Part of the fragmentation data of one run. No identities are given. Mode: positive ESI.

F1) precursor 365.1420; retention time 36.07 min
• 70.976: 42
• 132.079: 44
• 145.062: 49
• 158.964: 100
• 159.960: 41
• 162.075: 44
• 166.045: 41
• 177.095: 41
• 184.890: 42
• 189.049: 42
• 193.197: 41
• 195.065: 54
• 197.150: 42
• 237.032: 45
• 237.114: 41
• 244.883: 42
• 282.866: 41
• 289.141: 48
• 289.202: 46
• 311.781: 39
• 362.240: 39
• 363.219: 39

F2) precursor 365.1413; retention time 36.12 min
• 135.120: 64
• 151.112: 67
• 152.142: 58
• 158.963: 100
• 178.984: 56
• 183.062: 56
• 184.071: 63
• 214.124: 63
• 226.130: 56
• 226.956: 71
• 230.915: 62
• 251.127: 58
• 259.255: 63
• 263.124: 56
• 269.216: 75
• 279.130: 56
• 282.144: 71
• 293.134: 62
• 315.228: 55
• 348.184: 59
• 354.419: 59
• 363.247: 90

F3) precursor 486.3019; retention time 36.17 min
• 120.962: 15
• 139.007: 11
• 176.992: 100
• 177.164: 13
• 286.227: 14
• 298.939: 13
• 307.097: 12
• 317.221: 12
• 335.176: 14
• 344.247: 12
• 345.266: 11
• 364.299: 13
• 385.119: 11
• 402.272: 12
• 417.192: 12
• 426.255: 18
• 443.255: 97
• 444.269: 15
• 445.264: 19
• 446.288: 12
• 471.301: 11
• 482.504: 12

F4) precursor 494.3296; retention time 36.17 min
• 125.000: 23
• 149.134: 15
• 158.964: 32
• 163.074: 16
• 167.980: 28
• 184.076: 48
• 226.957: 16
• 227.015: 22
• 255.225: 15
• 302.173: 13
• 309.143: 18
• 322.320: 17
• 323.315: 14
• 353.303: 100
• 354.306: 36
• 403.319: 14
• 435.231: 14
• 437.230: 13
• 451.194: 26
• 491.321: 19
• 491.403: 13
• 492.333: 15

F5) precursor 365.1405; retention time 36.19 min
• 54.917: 55
• 123.088: 58
• 127.053: 51
• 142.081: 69
• 145.105: 56
• 167.110: 75
• 177.066: 55
• 177.134: 71
• 181.078: 52
• 199.037: 62
• 213.214: 69
• 266.145: 51
• 278.223: 50
• 304.205: 75
• 309.122: 56
• 328.213: 64
• 330.165: 58
• 361.226: 100
• 362.278: 70
• 362.312: 50
• 363.164: 61
• 363.312: 52

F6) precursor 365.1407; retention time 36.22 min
• 115.056: 73
• 121.112: 50
• 123.114: 44
• 139.089: 42
• 141.083: 46
• 158.959: 100
• 183.195: 39
• 184.066: 40
• 197.153: 42
• 221.113: 44
• 223.102: 46
• 226.947: 48
• 238.088: 51
• 241.064: 39
• 245.141: 39
• 247.188: 46
• 248.120: 57
• 265.276: 40
• 293.152: 38
• 308.158: 42
• 319.134: 38
• 363.201: 41

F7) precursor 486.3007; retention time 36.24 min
• 73.878: 20
• 146.984: 21
• 153.831: 20
• 176.993: 75
• 178.995: 19
• 181.081: 19
• 195.005: 23
• 200.199: 28
• 201.053: 20
• 210.208: 22
• 226.250: 21
• 261.137: 22
• 262.164: 19
• 363.294: 32
• 379.148: 23
• 383.154: 20
• 402.180: 24
• 415.236: 21
• 425.263: 33
• 443.252: 100
• 444.239: 30
• 466.320: 29

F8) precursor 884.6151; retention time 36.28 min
• 146.981: 12
• 158.966: 18
• 184.074: 13
• 200.955: 16
• 203.085: 13
• 206.089: 14
• 222.135: 13
• 226.949: 18
• 226.971: 14
• 261.029: 15
• 270.975: 17
• 316.168: 13
• 339.285: 11
• 362.927: 19
• 365.120: 12
• 368.175: 12
• 377.184: 12
• 482.273: 12
• 542.507: 12
• 668.518: 14
• 679.782: 12
• 884.611: 100

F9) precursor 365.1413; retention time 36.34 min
• 126.113: 75
• 131.092: 81
• 137.082: 90
• 139.108: 75
• 145.100: 81
• 149.137: 100
• 151.077: 83
• 157.101: 81
• 158.966: 81
• 163.084: 69
• 185.888: 69
• 189.126: 73
• 191.179: 69
• 197.092: 75
• 229.063: 71
• 247.157: 88
• 263.983: 80
• 270.716: 85
• 286.287: 75
• 300.151: 100
• 300.282: 73
• 305.144: 93

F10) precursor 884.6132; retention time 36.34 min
• 146.987: 14
• 158.967: 13
• 184.071: 17
• 200.952: 22
• 226.954: 40
• 227.972: 16
• 266.281: 12
• 270.976: 22
• 272.033: 12
• 291.064: 11
• 323.177: 12
• 353.023: 11
• 365.121: 18
• 404.896: 12
• 406.170: 11
• 479.204: 11
• 541.321: 13
• 576.392: 12
• 582.380: 11
• 622.214: 14
• 654.479: 11
• 884.607: 100

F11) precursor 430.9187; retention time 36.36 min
• 133.096: 10
• 158.965: 46
• 158.994: 8
• 183.158: 8
• 195.133: 8
• 196.099: 8
• 200.858: 9
• 201.152: 8
• 226.953: 100
• 265.238: 8
• 277.163: 8
• 283.210: 10
• 305.827: 8
• 324.334: 8
• 343.154: 8
• 365.135: 16
• 369.225: 8
• 392.427: 10
• 409.285: 8
• 429.169: 10
• 429.258: 12
• 429.300: 12

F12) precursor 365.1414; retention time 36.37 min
• 121.065: 36
• 125.108: 42
• 141.104: 34
• 149.026: 31
• 152.070: 32
• 158.963: 100
• 162.001: 33
• 163.079: 32
• 176.101: 31
• 177.095: 34
• 182.080: 31
• 204.035: 31
• 226.946: 31
• 231.108: 36
• 249.177: 37
• 250.270: 40
• 262.141: 33
• 285.215: 38
• 324.332: 48
• 361.237: 31
• 363.202: 68
• 363.251: 43

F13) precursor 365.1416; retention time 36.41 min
• 52.931: 87
• 67.037: 81
• 103.908: 65
• 121.069: 76
• 158.962: 100
• 162.949: 81
• 178.128: 66
• 179.098: 82
• 189.180: 92
• 190.982: 87
• 202.035: 66
• 228.976: 68
• 231.133: 82
• 235.110: 66
• 237.107: 65
• 238.119: 94
• 243.100: 71
• 243.181: 76
• 294.262: 89
• 299.314: 65
• 304.209: 92
• 361.226: 84

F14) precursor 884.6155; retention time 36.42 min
• 125.023: 13
• 138.062: 15
• 157.061: 17
• 158.968: 37
• 163.054: 14
• 226.952: 25
• 243.057: 12
• 247.179: 17
• 249.143: 14
• 264.268: 13
• 270.978: 23
• 307.296: 13
• 339.043: 13
• 365.097: 12
• 415.273: 12
• 422.210: 12
• 481.300: 18
• 482.841: 13
• 498.272: 18
• 575.195: 12
• 590.237: 15
• 884.608: 100

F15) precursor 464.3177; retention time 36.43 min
• 52.937: 22
• 133.107: 21
• 173.093: 25
• 185.119: 27
• 193.116: 19
• 210.136: 20
• 235.129: 20
• 237.108: 23
• 264.875: 20
• 265.163: 36
• 288.119: 25
• 292.299: 100
• 293.299: 42
• 329.175: 22
• 336.189: 20
• 350.260: 23
• 365.170: 32
• 390.280: 31
• 391.297: 21
• 415.346: 21
• 461.286: 20
• 461.333: 32

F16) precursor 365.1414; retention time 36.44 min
• 91.958: 59
• 125.059: 45
• 134.095: 54
• 136.931: 52
• 139.115: 55
• 157.012: 62
• 158.963: 100
• 158.989: 60
• 159.132: 54
• 163.075: 57
• 190.046: 47
• 215.187: 45
• 219.956: 49
• 243.106: 48
• 249.133: 52
• 290.213: 49
• 303.221: 47
• 305.215: 52
• 306.154: 51
• 307.206: 63
• 349.201: 51
• 362.241: 48

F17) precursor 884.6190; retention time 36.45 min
• 106.000: 15
• 107.915: 11
• 158.963: 13
• 184.070: 11
• 186.076: 11
• 200.954: 12
• 217.272: 13
• 306.993: 14
• 336.928: 18
• 347.099: 11
• 362.920: 20
• 365.147: 23
• 380.897: 11
• 387.182: 12
• 406.948: 15
• 438.062: 11
• 473.129: 12
• 480.229: 12
• 597.234: 14
• 666.493: 11
• 881.688: 11
• 884.606: 100

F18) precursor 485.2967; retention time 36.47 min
• 133.082: 14
• 179.106: 13
• 202.938: 12
• 217.163: 13
• 223.102: 13
• 243.106: 14
• 265.115: 11
• 265.163: 13
• 270.206: 11
• 277.183: 15
• 277.965: 12
• 291.190: 13
• 349.320: 17
• 367.222: 12
• 417.293: 12
• 439.307: 12
• 443.246: 53
• 444.262: 21
• 445.262: 12
• 482.261: 15
• 483.257: 11
• 485.292: 100

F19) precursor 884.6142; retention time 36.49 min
• 59.030: 12
• 158.964: 18
• 179.072: 11
• 217.073: 10
• 226.951: 31
• 260.756: 9
• 270.993: 11
• 284.175: 9
• 299.067: 11
• 307.112: 11
• 331.173: 11
• 339.314: 12
• 344.192: 9
• 353.177: 10
• 365.109: 14
• 397.081: 11
• 406.956: 11
• 415.200: 10
• 451.316: 10
• 569.245: 9
• 722.552: 10
• 884.606: 100

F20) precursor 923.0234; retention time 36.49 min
• 146.990: 19
• 214.048: 20
• 226.953: 32
• 242.924: 17
• 250.911: 18
• 254.992: 19
• 294.947: 18
• 321.938: 18
• 336.935: 18
• 395.209: 22
• 402.216: 15
• 433.952: 18
• 565.974: 28
• 621.416: 17
• 624.801: 17
• 638.504: 16
• 677.968: 48
• 684.238: 16
• 725.463: 16
• 789.992: 100
• 790.972: 25
• 801.175: 18

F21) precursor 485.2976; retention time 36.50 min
• 124.080: 24
• 145.988: 46
• 166.091: 26
• 173.017: 30
• 183.004: 25
• 203.184: 26
• 226.953: 33
• 237.113: 26
• 247.141: 26
• 292.164: 29
• 311.177: 29
• 336.323: 34
• 354.190: 52
• 420.186: 27
• 421.229: 28
• 422.224: 27
• 443.255: 79
• 444.244: 36
• 475.758: 27
• 480.145: 28
• 481.278: 29
• 485.293: 100

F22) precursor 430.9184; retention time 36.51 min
• 143.984: 23
• 151.074: 23
• 158.964: 100
• 158.989: 29
• 163.119: 29
• 165.094: 48
• 165.110: 26
• 184.068: 23
• 187.113: 23
• 197.120: 23
• 209.143: 25
• 226.951: 38
• 277.154: 25
• 284.078: 25
• 288.276: 23
• 320.190: 25
• 334.100: 23
• 343.786: 25
• 345.273: 50
• 377.215: 24
• 377.265: 27
• 389.262: 25

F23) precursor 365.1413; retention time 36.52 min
• 120.082: 74
• 121.099: 62
• 124.997: 53
• 145.093: 70
• 149.130: 62
• 151.128: 50
• 158.963: 100
• 162.120: 59
• 180.987: 51
• 184.887: 49
• 219.090: 50
• 227.030: 63
• 241.852: 55
• 244.140: 49
• 284.158: 61
• 289.181: 59
• 303.200: 51
• 304.202: 71
• 306.116: 58
• 318.165: 62
• 361.234: 71
• 362.259: 49

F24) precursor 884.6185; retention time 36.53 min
• 125.095: 50
• 140.083: 49
• 171.116: 48
• 184.071: 49
• 185.011: 51
• 189.093: 53
• 203.102: 59
• 226.953: 100
• 264.277: 44
• 268.994: 46
• 277.176: 51
• 282.077: 44
• 288.093: 49
• 321.150: 53
• 362.919: 44
• 365.099: 77
• 421.218: 53
• 421.251: 82
• 446.832: 52
• 517.305: 51
• 558.841: 50
• 827.691: 52

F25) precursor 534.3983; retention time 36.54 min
• 124.997: 15
• 139.076: 11
• 166.062: 12
• 167.987: 19
• 184.076: 100
• 185.079: 17
• 226.948: 13
• 235.131: 11
• 256.263: 19
• 274.267: 12
• 278.163: 12
• 308.870: 12
• 321.211: 14
• 361.243: 15
• 368.126: 11
• 369.229: 11
• 422.202: 13
• 473.244: 17
• 474.250: 11
• 530.459: 13
• 531.472: 14
• 534.401: 17

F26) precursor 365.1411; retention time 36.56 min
• 85.922: 59
• 94.079: 74
• 115.052: 94
• 123.079: 75
• 138.139: 63
• 140.896: 75
• 145.107: 100
• 175.145: 76
• 177.071: 69
• 190.976: 65
• 205.162: 75
• 207.069: 65
• 237.111: 59
• 247.157: 74
• 253.141: 69
• 269.216: 62
• 276.201: 60
• 304.202: 62
• 307.150: 74
• 363.156: 75
• 363.210: 60
• 365.144: 97

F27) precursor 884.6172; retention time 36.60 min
• 169.095: 62
• 173.132: 65
• 226.945: 54
• 242.930: 100
• 264.267: 98
• 265.267: 52
• 270.971: 52
• 279.269: 65
• 316.171: 56
• 338.970: 57
• 347.105: 52
• 365.107: 54
• 396.221: 54
• 413.177: 54
• 417.285: 60
• 454.329: 54
• 460.388: 52
• 475.407: 54
• 547.277: 86
• 722.563: 54
• 723.551: 70
• 727.591: 55

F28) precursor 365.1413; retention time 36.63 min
• 113.062: 86
• 137.094: 71
• 145.095: 73
• 149.030: 78
• 158.978: 75
• 171.113: 78
• 177.100: 76
• 190.037: 71
• 190.995: 98
• 192.074: 97
• 197.083: 75
• 211.172: 81
• 226.962: 71
• 233.144: 80
• 273.145: 83
• 290.142: 78
• 305.135: 86
• 305.213: 80
• 307.163: 73
• 349.193: 100
• 361.230: 75
• 362.232: 76

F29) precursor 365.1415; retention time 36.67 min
• 125.097: 64
• 131.086: 65
• 137.094: 77
• 149.025: 84
• 151.082: 78
• 153.048: 58
• 156.111: 77
• 158.963: 80
• 165.116: 81
• 179.070: 72
• 179.120: 72
• 184.900: 100
• 199.120: 64
• 226.216: 62
• 251.070: 62
• 298.231: 68
• 307.125: 75
• 315.203: 81
• 338.910: 64
• 345.158: 68
• 361.240: 90
• 362.254: 67

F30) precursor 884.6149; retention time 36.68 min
• 134.997: 61
• 146.984: 60
• 173.842: 59
• 184.076: 55
• 217.116: 77
• 226.952: 100
• 263.166: 61
• 265.283: 55
• 270.971: 76
• 287.122: 81
• 289.167: 69
• 305.217: 58
• 343.213: 100
• 351.061: 58
• 362.928: 56
• 365.110: 77
• 389.301: 64
• 433.307: 56
• 538.296: 56
• 561.494: 56
• 624.820: 90
• 699.645: 64

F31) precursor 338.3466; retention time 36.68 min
• 121.109: 58
• 123.118: 53
• 125.097: 42
• 135.117: 47
• 136.117: 41
• 137.101: 46
• 142.126: 42
• 149.140: 100
• 163.109: 55
• 177.079: 47
• 179.127: 41
• 184.071: 44
• 184.103: 41
• 205.204: 47
• 211.050: 41
• 231.141: 40
• 264.024: 46
• 277.141: 46
• 293.165: 41
• 296.317: 47
• 296.346: 42
• 326.184: 42

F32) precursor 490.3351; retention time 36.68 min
• 123.116: 15
• 133.068: 17
• 133.105: 15
• 135.115: 14
• 158.966: 21
• 163.068: 14
• 163.156: 26
• 191.072: 14
• 240.917: 14
• 276.203: 14
• 318.315: 100
• 319.323: 53
• 321.134: 21
• 336.325: 54
• 337.332: 16
• 353.307: 54
• 381.179: 15
• 421.231: 20
• 429.327: 14
• 433.326: 17
• 487.299: 23
• 487.348: 15

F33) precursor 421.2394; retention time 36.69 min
• 158.963: 21
• 184.084: 22
• 193.081: 23
• 206.937: 22
• 207.134: 26
• 209.085: 19
• 240.916: 24
• 245.132: 19
• 295.921: 19
• 311.124: 19
• 321.142: 21
• 357.151: 43
• 401.243: 19
• 403.209: 19
• 417.230: 25
• 417.262: 30
• 417.293: 27
• 417.373: 23
• 418.376: 36
• 419.202: 33
• 419.276: 100
• 419.359: 24

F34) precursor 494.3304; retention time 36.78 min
• 123.114: 7
• 125.002: 7
• 155.014: 11
• 158.965: 21
• 166.064: 7
• 173.022: 5
• 173.103: 5
• 184.074: 16
• 226.953: 19
• 235.134: 6
• 240.103: 5
• 276.164: 9
• 279.261: 8
• 319.315: 13
• 322.309: 17
• 323.317: 8
• 336.326: 8
• 353.307: 100
• 354.310: 31
• 355.309: 8
• 356.319: 6
• 435.225: 7

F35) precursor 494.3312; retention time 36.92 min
• 124.934: 5
• 125.002: 5
• 135.115: 3
• 149.134: 4
• 155.015: 8
• 158.965: 14
• 163.035: 3
• 167.983: 5
• 173.020: 4
• 184.074: 12
• 212.236: 3
• 216.066: 4
• 226.953: 6
• 279.266: 3
• 322.312: 26
• 322.351: 4
• 323.312: 4
• 353.306: 100
• 354.307: 22
• 355.311: 5
• 435.225: 5
• 491.326: 3

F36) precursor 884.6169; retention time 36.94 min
• 158.965: 96
• 184.074: 100
• 195.089: 59
• 200.953: 61
• 213.008: 66
• 226.951: 95
• 245.085: 60
• 259.085: 65
• 278.083: 59
• 282.287: 69
• 343.224: 62
• 347.092: 68
• 403.026: 63
• 430.907: 77
• 478.890: 65
• 490.354: 68
• 538.283: 59
• 548.517: 59
• 549.222: 63
• 549.522: 69
• 560.520: 66
• 570.839: 59

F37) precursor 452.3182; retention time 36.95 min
• 115.007: 14
• 135.048: 14
• 155.007: 14
• 179.071: 14
• 183.012: 14
• 185.092: 15
• 193.082: 18
• 205.105: 14
• 221.125: 16
• 223.131: 18
• 268.176: 14
• 269.134: 15
• 279.737: 17
• 280.300: 100
• 281.301: 33
• 298.118: 14
• 298.312: 33
• 319.192: 16
• 449.284: 27
• 449.327: 33
• 450.278: 16
• 450.306: 17

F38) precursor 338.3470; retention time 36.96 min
• 104.119: 36
• 126.140: 32
• 128.144: 32
• 135.081: 32
• 135.116: 100
• 137.015: 31
• 139.115: 52
• 139.137: 39
• 142.160: 36
• 170.156: 68
• 174.987: 34
• 181.084: 32
• 184.077: 40
• 185.187: 32
• 223.069: 39
• 224.125: 61
• 236.233: 33
• 251.137: 37
• 265.251: 32
• 296.340: 34
• 321.301: 34
• 326.177: 45

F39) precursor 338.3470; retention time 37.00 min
• 59.917: 33
• 114.101: 27
• 122.103: 33
• 125.097: 45
• 135.116: 100
• 139.113: 27
• 140.152: 29
• 147.122: 27
• 149.131: 31
• 150.062: 28
• 151.142: 26
• 163.149: 37
• 184.079: 27
• 191.181: 29
• 197.771: 30
• 203.190: 27
• 207.172: 27
• 210.973: 36
• 233.226: 30
• 278.190: 29
• 296.302: 29
• 296.340: 44

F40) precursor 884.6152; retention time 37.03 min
• 140.072: 12
• 150.984: 11
• 158.971: 13
• 179.069: 11
• 184.078: 13
• 223.866: 11
• 226.950: 20
• 252.209: 13
• 264.290: 11
• 282.278: 12
• 302.166: 12
• 322.128: 13
• 339.296: 13
• 347.091: 17
• 365.101: 11
• 544.286: 12
• 546.353: 23
• 549.965: 12
• 575.276: 12
• 760.813: 13
• 794.116: 13
• 884.609: 100

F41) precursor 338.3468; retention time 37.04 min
• 121.101: 94
• 123.117: 56
• 125.010: 50
• 126.131: 42
• 135.115: 100
• 139.109: 75
• 139.146: 43
• 142.131: 44
• 149.135: 70
• 152.044: 49
• 152.115: 44
• 153.132: 46
• 175.143: 42
• 184.070: 43
• 184.214: 46
• 185.182: 47
• 198.997: 47
• 213.996: 45
• 236.239: 60
• 296.323: 60
• 321.307: 50
• 335.197: 55

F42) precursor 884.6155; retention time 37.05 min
• 146.983: 10
• 184.073: 16
• 193.092: 11
• 217.087: 12
• 226.953: 24
• 241.197: 10
• 262.145: 9
• 270.977: 27
• 272.161: 10
• 313.201: 11
• 336.941: 10
• 341.030: 10
• 380.222: 10
• 405.253: 10
• 430.926: 18
• 487.295: 10
• 488.273: 12
• 489.232: 13
• 538.300: 9
• 560.507: 10
• 815.520: 10
• 884.612: 100

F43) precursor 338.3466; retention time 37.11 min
• 121.102: 64
• 125.010: 35
• 125.098: 46
• 128.110: 98
• 133.097: 54
• 135.117: 100
• 137.135: 31
• 139.110: 61
• 143.121: 33
• 143.879: 39
• 149.137: 75
• 153.128: 69
• 154.164: 36
• 157.149: 33
• 163.150: 43
• 176.944: 37
• 178.178: 48
• 181.161: 31
• 181.188: 32
• 205.083: 32
• 236.245: 44
• 316.302: 31

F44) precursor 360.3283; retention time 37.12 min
• 125.059: 33
• 145.095: 23
• 149.021: 31
• 153.055: 100
• 156.106: 26
• 158.967: 68
• 163.000: 34
• 178.993: 23
• 184.090: 23
• 222.123: 32
• 226.965: 27
• 234.948: 23
• 249.077: 31
• 255.158: 23
• 261.054: 32
• 261.157: 28
• 284.765: 23
• 303.197: 23
• 343.208: 25
• 344.203: 30
• 356.345: 25
• 358.183: 25

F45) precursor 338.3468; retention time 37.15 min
• 114.086: 21
• 121.019: 22
• 121.100: 28
• 122.106: 18
• 123.123: 38
• 125.096: 18
• 135.116: 100
• 142.120: 21
• 149.133: 31
• 153.129: 25
• 167.146: 28
• 184.075: 26
• 184.171: 27
• 184.212: 18
• 206.906: 19
• 254.114: 20
• 254.241: 17
• 282.268: 17
• 296.335: 22
• 297.330: 24
• 304.306: 20
• 321.326: 23

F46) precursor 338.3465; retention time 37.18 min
• 50.943: 28
• 90.863: 27
• 109.046: 28
• 121.099: 58
• 123.077: 28
• 128.110: 24
• 135.116: 38
• 135.151: 25
• 139.115: 48
• 141.142: 24
• 145.105: 29
• 147.081: 30
• 149.133: 100
• 163.149: 37
• 178.038: 26
• 184.074: 50
• 207.112: 27
• 241.278: 23
• 296.327: 42
• 321.315: 23
• 322.326: 30
• 334.336: 29

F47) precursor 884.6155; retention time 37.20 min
• 120.986: 11
• 151.152: 11
• 158.965: 11
• 177.029: 11
• 193.126: 11
• 205.059: 13
• 216.145: 12
• 227.942: 11
• 264.283: 11
• 264.947: 14
• 270.980: 22
• 307.056: 11
• 482.321: 12
• 489.281: 11
• 503.273: 12
• 533.512: 11
• 546.351: 21
• 556.859: 16
• 571.429: 11
• 590.300: 11
• 614.535: 12
• 884.609: 100

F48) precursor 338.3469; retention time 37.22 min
• 121.102: 52
• 125.099: 41
• 126.100: 23
• 128.109: 100
• 128.142: 36
• 135.116: 39
• 137.138: 23
• 139.117: 32
• 142.126: 34
• 142.160: 22
• 149.132: 43
• 150.136: 23
• 153.014: 22
• 153.129: 60
• 166.156: 23
• 173.970: 23
• 184.074: 30
• 242.270: 23
• 280.312: 35
• 296.334: 96
• 313.134: 23
• 321.340: 27

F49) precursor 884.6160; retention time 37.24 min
• 155.079: 15
• 159.107: 13
• 184.074: 16
• 226.956: 25
• 237.120: 16
• 237.843: 15
• 259.041: 18
• 345.236: 14
• 362.934: 18
• 363.187: 15
• 365.111: 23
• 366.126: 14
• 406.968: 14
• 430.923: 15
• 498.254: 14
• 542.495: 21
• 546.364: 17
• 547.353: 14
• 559.509: 14
• 714.541: 14
• 723.547: 18
• 884.612: 100

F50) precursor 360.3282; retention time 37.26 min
• 131.092: 51
• 135.044: 49
• 150.135: 49
• 151.030: 42
• 153.058: 74
• 158.966: 100
• 184.068: 45
• 195.099: 55
• 203.122: 49
• 213.118: 53
• 223.149: 45
• 237.147: 45
• 243.187: 44
• 261.218: 55
• 268.300: 67
• 299.197: 43
• 301.199: 43
• 302.156: 54
• 319.333: 46
• 324.370: 41
• 343.205: 82
• 358.187: 57

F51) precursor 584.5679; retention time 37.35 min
• 163.053: 9
• 226.949: 11
• 238.251: 10
• 256.261: 49
• 257.264: 12
• 274.271: 11
• 283.263: 57
• 284.262: 14
• 284.294: 21
• 300.290: 73
• 301.292: 9
• 302.292: 10
• 311.294: 81
• 312.297: 24
• 313.303: 9
• 318.299: 17
• 319.224: 10
• 321.201: 10
• 328.321: 24
• 523.531: 10
• 566.566: 12
• 584.560: 100

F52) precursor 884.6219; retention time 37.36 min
• 121.099: 12
• 144.995: 15
• 158.965: 11
• 158.981: 15
• 206.014: 14
• 207.112: 15
• 226.950: 11
• 267.988: 14
• 270.983: 27
• 307.160: 13
• 314.702: 14
• 317.194: 12
• 347.082: 16
• 347.201: 12
• 430.941: 15
• 437.201: 12
• 442.978: 14
• 459.241: 12
• 491.222: 12
• 494.520: 12
• 641.461: 12
• 884.611: 100

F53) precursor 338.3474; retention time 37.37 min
• 121.101: 93
• 123.119: 54
• 125.095: 36
• 126.095: 38
• 128.108: 27
• 128.145: 35
• 135.117: 100
• 136.121: 30
• 139.117: 33
• 142.127: 25
• 142.159: 28
• 149.131: 34
• 150.134: 32
• 153.127: 35
• 163.151: 30
• 170.156: 31
• 171.126: 25
• 184.101: 25
• 206.197: 26
• 261.116: 26
• 296.331: 48
• 320.335: 32

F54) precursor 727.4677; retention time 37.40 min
• 117.079: 14
• 146.983: 20
• 158.962: 12
• 164.008: 10
• 177.159: 12
• 184.074: 100
• 203.172: 13
• 226.953: 23
• 279.270: 10
• 337.281: 21
• 338.280: 17
• 339.290: 29
• 361.275: 12
• 392.318: 11
• 419.221: 9
• 460.184: 12
• 542.491: 79
• 543.495: 29
• 544.495: 13
• 545.488: 10
• 666.480: 12
• 727.460: 64

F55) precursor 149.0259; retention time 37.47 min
• 83.921: 40
• 121.029: 43
• 121.095: 47
• 128.018: 33
• 130.067: 33
• 132.077: 31
• 133.072: 46
• 134.084: 65
• 135.106: 44
• 136.112: 69
• 146.986: 42
• 147.096: 100

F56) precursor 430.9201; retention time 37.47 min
• 135.118: 7
• 157.972: 7
• 158.965: 45
• 195.009: 8
• 212.202: 7
• 226.952: 100
• 227.953: 7
• 298.194: 7
• 301.139: 9
• 315.183: 11
• 331.036: 7
• 341.232: 7
• 360.316: 13
• 361.337: 7
• 365.197: 18
• 367.209: 7
• 427.253: 8
• 427.312: 7
• 429.240: 7
• 429.286: 16
• 429.356: 8
• 429.419: 7

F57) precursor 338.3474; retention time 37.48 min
• 104.056: 29
• 114.133: 27
• 121.101: 75
• 122.104: 54
• 128.108: 86
• 135.117: 100
• 136.121: 29
• 137.106: 31
• 137.137: 42
• 139.113: 57
• 149.133: 68
• 153.131: 45
• 153.159: 28
• 167.142: 39
• 177.165: 39
• 184.069: 42
• 184.207: 28
• 191.181: 32
• 247.244: 38
• 297.344: 28
• 320.331: 31
• 338.343: 56

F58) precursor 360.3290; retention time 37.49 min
• 123.055: 25
• 125.060: 23
• 134.829: 27
• 135.047: 23
• 139.073: 23
• 153.053: 100
• 158.964: 29
• 165.053: 24
• 171.019: 21
• 171.063: 25
• 179.016: 23
• 184.076: 21
• 188.982: 43
• 193.089: 23
• 195.078: 23
• 205.122: 26
• 226.959: 28
• 238.147: 22
• 240.281: 27
• 249.158: 35
• 257.111: 25
• 303.152: 23

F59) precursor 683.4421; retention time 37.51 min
• 134.091: 6
• 147.090: 8
• 165.093: 6
• 181.094: 7
• 184.079: 20
• 200.101: 7
• 225.081: 6
• 226.954: 10
• 228.964: 6
• 235.128: 7
• 259.095: 6
• 267.155: 6
• 288.147: 8
• 336.890: 6
• 345.266: 6
• 347.272: 6
• 348.237: 6
• 379.148: 6
• 403.278: 9
• 405.220: 8
• 648.652: 7
• 683.434: 100

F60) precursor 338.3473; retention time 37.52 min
• 68.081: 18
• 119.091: 20
• 121.101: 49
• 123.118: 30
• 125.097: 23
• 125.112: 31
• 128.106: 47
• 135.117: 100
• 139.112: 28
• 149.133: 43
• 150.088: 21
• 163.144: 39
• 165.165: 20
• 167.142: 35
• 177.169: 21
• 179.191: 21
• 181.158: 18
• 184.073: 28
• 203.102: 17
• 221.223: 18
• 294.309: 34
• 296.330: 42

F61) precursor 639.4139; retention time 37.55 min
• 119.001: 5
• 158.962: 13
• 211.065: 5
• 225.153: 5
• 226.952: 11
• 227.948: 5
• 275.041: 5
• 292.245: 5
• 295.292: 5
• 301.140: 100
• 302.143: 25
• 303.144: 7
• 304.160: 5
• 304.309: 5
• 309.276: 11
• 317.147: 5
• 321.229: 4
• 345.310: 5
• 359.208: 5
• 407.212: 5
• 575.404: 5
• 639.408: 91

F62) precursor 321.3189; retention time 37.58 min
• 108.094: 60
• 120.088: 33
• 121.091: 37
• 128.068: 59
• 131.080: 42
• 136.081: 52
• 141.066: 37
• 149.021: 36
• 149.130: 53
• 153.053: 40
• 163.114: 48
• 169.087: 48
• 177.087: 43
• 183.012: 48
• 239.923: 45
• 256.260: 37
• 263.165: 34
• 265.021: 34
• 275.173: 49
• 306.213: 49
• 318.207: 42
• 319.190: 100

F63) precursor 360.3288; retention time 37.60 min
• 149.135: 36
• 155.027: 39
• 158.961: 100
• 174.026: 42
• 178.990: 39
• 188.980: 40
• 197.142: 35
• 207.874: 32
• 222.105: 40
• 223.034: 33
• 226.951: 32
• 246.083: 36
• 259.124: 47
• 267.178: 35
• 275.108: 38
• 277.150: 39
• 301.147: 40
• 304.202: 40
• 305.156: 37
• 305.205: 53
• 343.205: 53
• 356.281: 41

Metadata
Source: Homo sapiens
Acquired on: maXis
Preparation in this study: Sputum collected in liquid nitrogen dewar; extracted with ethyl acetate and methanol; 1 hour HPLC run on maXis QTOF.
Clinical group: cystic fibrosis
Method: maXis, HPLC 1 hour
Material: sputum
Data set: HPLC CF Sputa Ex v St May 2014 maxis
MassIVE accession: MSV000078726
